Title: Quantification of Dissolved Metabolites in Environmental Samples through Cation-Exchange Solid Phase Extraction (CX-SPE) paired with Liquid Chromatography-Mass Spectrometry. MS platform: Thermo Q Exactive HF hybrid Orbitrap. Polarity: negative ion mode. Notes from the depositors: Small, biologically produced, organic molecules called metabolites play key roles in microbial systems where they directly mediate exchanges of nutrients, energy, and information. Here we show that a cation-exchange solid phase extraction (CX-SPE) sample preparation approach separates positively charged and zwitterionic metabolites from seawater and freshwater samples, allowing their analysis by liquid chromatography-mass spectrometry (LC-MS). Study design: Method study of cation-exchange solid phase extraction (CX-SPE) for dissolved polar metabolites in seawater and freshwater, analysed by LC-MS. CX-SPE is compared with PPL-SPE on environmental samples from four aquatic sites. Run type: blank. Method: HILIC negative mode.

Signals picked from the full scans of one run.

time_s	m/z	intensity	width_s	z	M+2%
91	226.995	5.0e5	8	-	-
91	271.135	4.9e5	10	-	-
91	237.093	4.9e5	8	1	-
91	233.021	4.3e5	8	-	-
91	275.093	3.9e5	19	-	-
92	241.047	3.7e6	7	1	-
92	237.129	2.4e6	8	1	-
92	257.119	6.3e5	13	1	-
92	255.103	6.0e5	10	1	-
93	269.083	9.1e5	10	1	-
93	76.969	1.7e6	87	-	-
93	109.040	1.4e6	5	-	-
93	196.025	1.0e6	8	-	-
93	171.139	8.9e5	10	1	-
93	207.066	6.2e5	9	-	-
93	235.113	5.8e5	8	1	-
94	253.088	1.1e7	7	1	1
94	209.097	1.4e6	8	1	-
94	217.087	1.2e6	9	1	-
94	259.098	9.0e5	11	1	-
94	273.114	6.0e5	18	1	-
94	210.023	5.9e5	7	-	-
94	279.034	5.4e5	8	-	-
94	347.056	5.2e5	9	-	-
94	173.118	5.0e5	6	-	-
94	301.055	4.9e5	8	-	-
94	287.130	4.5e5	15	-	-
94	213.150	4.0e5	8	-	-
94	251.109	3.9e5	7	-	-
95	194.082	6.7e6	8	1	-
95	157.123	5.2e6	7	1	-
95	193.050	1.2e6	8	1	-
95	243.103	8.9e5	12	1	-
95	75.008	7.2e5	142	-	-
95	207.081	7.0e5	7	1	-
95	231.103	6.4e5	17	-	-
95	141.000	5.0e5	11	-	-
95	217.124	4.2e5	10	-	-
96	298.055	2.1e7	7	1	4
96	61.001	8.6e5	17	-	-
96	233.119	6.2e5	9	-	-
97	212.075	2.0e8	10	1	4
97	61.995	7.0e6	60	-	-
97	62.996	5.4e6	318	1	-
97	194.046	2.8e6	7	1	-
97	61.987	2.6e6	12	-	-
97	248.024	5.9e5	7	-	-
97	219.066	5.6e5	14	-	-
98	182.009	1.6e7	7	1	1
98	227.039	1.2e7	7	1	4
98	138.019	2.0e6	9	-	-
98	267.067	1.2e6	8	1	-
98	202.108	8.3e5	6	-	-
98	221.082	7.6e5	13	1	30
98	179.071	6.7e5	7	-	-
98	219.103	6.3e5	13	1	-
98	245.082	4.9e5	17	-	-
98	245.119	4.5e5	18	1	-
98	191.108	4.2e5	10	-	-
98	199.134	3.8e5	9	-	-
99	163.014	3.3e6	6	1	-
99	177.092	2.9e6	8	1	-
99	165.055	2.4e6	6	-	-
99	272.024	1.5e6	6	-	-
99	203.071	1.1e6	8	1	-
99	202.051	8.2e5	8	-	-
99	287.039	8.0e5	9	1	-
99	189.092	7.6e5	16	1	-
99	136.051	5.0e5	12	-	-
99	114.935	4.5e5	11	-	-
99	121.065	4.3e5	5	-	-
99	314.068	3.8e5	8	-	-
100	143.107	6.9e6	5	1	-
100	253.051	1.1e6	7	1	-
100	203.108	8.7e5	10	1	-
100	226.011	7.7e5	7	-	-
100	229.087	7.0e5	10	1	-
100	233.082	5.0e5	19	1	-
101	183.005	2.6e6	6	1	-
101	227.002	7.5e5	6	-	-
101	165.041	5.3e5	6	-	-
102	210.041	5.5e6	6	1	-
102	211.000	2.5e6	6	1	-
102	177.030	8.0e5	6	-	-
102	167.009	7.3e5	6	-	-
102	121.029	5.5e5	14	-	-
102	208.036	4.3e5	6	-	-
103	213.023	4.5e6	7	1	5
103	262.055	3.8e6	7	1	4
103	177.055	1.4e6	13	1	-
103	175.076	6.6e5	15	-	-
104	163.076	1.6e6	8	1	-
104	179.035	1.1e6	8	1	-
104	224.057	9.5e5	9	-	-
104	180.066	4.8e5	10	1	-
104	167.053	4.0e5	13	-	-
105	106.040	1.2e7	16	1	-
105	83.024	2.1e6	17	-	-
105	107.035	1.9e6	5	-	-
105	91.029	1.4e6	5	-	-
105	65.013	1.2e6	4	-	-
105	82.040	1.1e6	4	-	-
105	132.056	1.0e6	6	-	-
105	92.024	1.0e6	4	-	-
105	153.037	8.7e5	6	1	-
105	244.029	8.5e5	6	-	-
105	145.051	7.9e5	5	-	-
105	120.056	7.0e5	7	-	-
105	208.025	6.7e5	6	-	-
105	121.051	6.0e5	18	-	-
105	68.013	5.6e5	16	-	-
105	105.045	5.5e5	18	-	-
105	133.051	5.2e5	5	-	-
105	163.062	5.2e5	18	-	-
105	148.051	4.9e5	11	-	-
105	123.056	4.7e5	8	-	-
105	136.051	4.6e5	4	-	-
105	82.029	4.6e5	5	-	-
105	110.035	4.5e5	4	-	-
105	212.987	4.5e5	7	-	-
105	118.040	4.2e5	19	-	-
105	150.067	4.1e5	4	-	-
105	131.036	4.1e5	6	-	-
105	66.009	3.9e5	5	-	-
105	157.051	3.9e5	16	-	-
106	166.014	3.8e6	6	1	-
106	191.071	9.7e5	11	1	-
106	130.040	5.2e5	5	-	-
107	241.018	1.8e6	6	1	-
108	207.082	6.9e6	6	1	1
108	251.072	9.0e5	7	1	-
108	205.087	8.5e5	16	1	-
108	189.056	4.9e5	7	-	-
108	215.002	2.1e6	7	1	4
108	61.987	2.0e6	8	-	-
108	165.019	1.7e6	7	1	-
108	182.155	8.3e5	11	1	-
109	129.091	3.3e6	6	1	-
109	226.995	1.5e6	13	1	-
109	225.056	7.3e5	12	1	-
110	201.982	1.2e6	6	1	-
111	171.102	1.3e6	12	1	-
111	225.023	7.7e5	7	1	-
111	173.118	5.9e5	6	-	-
112	181.991	2.2e7	6	1	4
112	196.061	2.4e6	7	1	-
113	213.015	1.4e6	7	1	-
114	152.035	5.1e5	7	-	-
114	232.968	4.3e5	7	-	-
115	227.002	7.2e5	9	1	-
115	207.012	3.9e5	5	-	-
116	149.060	6.9e6	6	1	-
116	311.035	2.3e6	7	1	5
116	189.030	1.2e6	7	1	-
116	189.023	5.8e5	5	1	-
119	184.991	1.0e6	6	-	-
119	183.012	8.8e5	7	1	-
119	175.040	4.2e5	9	-	-
119	135.044	5.1e6	7	1	-
119	166.014	5.0e6	8	1	-
119	243.034	2.0e6	6	1	5
119	230.013	1.9e6	6	1	4
119	163.040	7.2e5	14	1	-
119	200.986	6.9e5	8	-	-
119	148.991	4.7e5	5	-	-
119	211.007	3.9e5	6	-	-
119	229.018	3.8e5	21	-	-
120	101.023	4.7e5	6	-	-
120	179.071	4.6e5	14	-	-
121	165.055	4.9e6	5	-	-
122	237.077	8.6e5	6	1	-
122	79.956	6.6e5	5	-	-
122	193.050	4.4e5	7	-	-
123	199.007	2.5e8	5	1	4
123	115.076	1.2e7	5	1	-
123	155.988	6.5e5	5	-	-
123	183.102	6.0e5	5	-	-
123	220.989	5.4e5	6	-	-
123	410.096	5.2e5	5	1	-
124	137.024	3.5e6	5	-	-
124	93.034	2.2e6	5	1	-
124	215.002	1.8e6	6	1	-
124	283.265	1.4e6	550	-	-
124	457.076	5.3e5	5	1	-
125	61.987	2.1e6	12	-	-
125	180.033	9.1e5	5	-	-
125	114.935	4.7e5	25	-	-
126	138.019	8.1e7	5	1	1
126	108.021	1.8e6	5	1	-
126	159.102	5.7e5	5	-	-
127	215.997	8.9e5	5	-	-
127	182.013	5.2e5	5	-	-
128	239.002	1.2e6	5	1	-
128	171.012	5.4e5	6	-	-
129	133.065	4.3e5	7	-	-
129	226.011	3.8e5	7	-	-
130	163.040	2.8e6	5	1	-
130	61.001	5.7e5	7	-	-
131	184.991	1.2e8	6	1	4
131	185.991	6.2e5	6	-	-
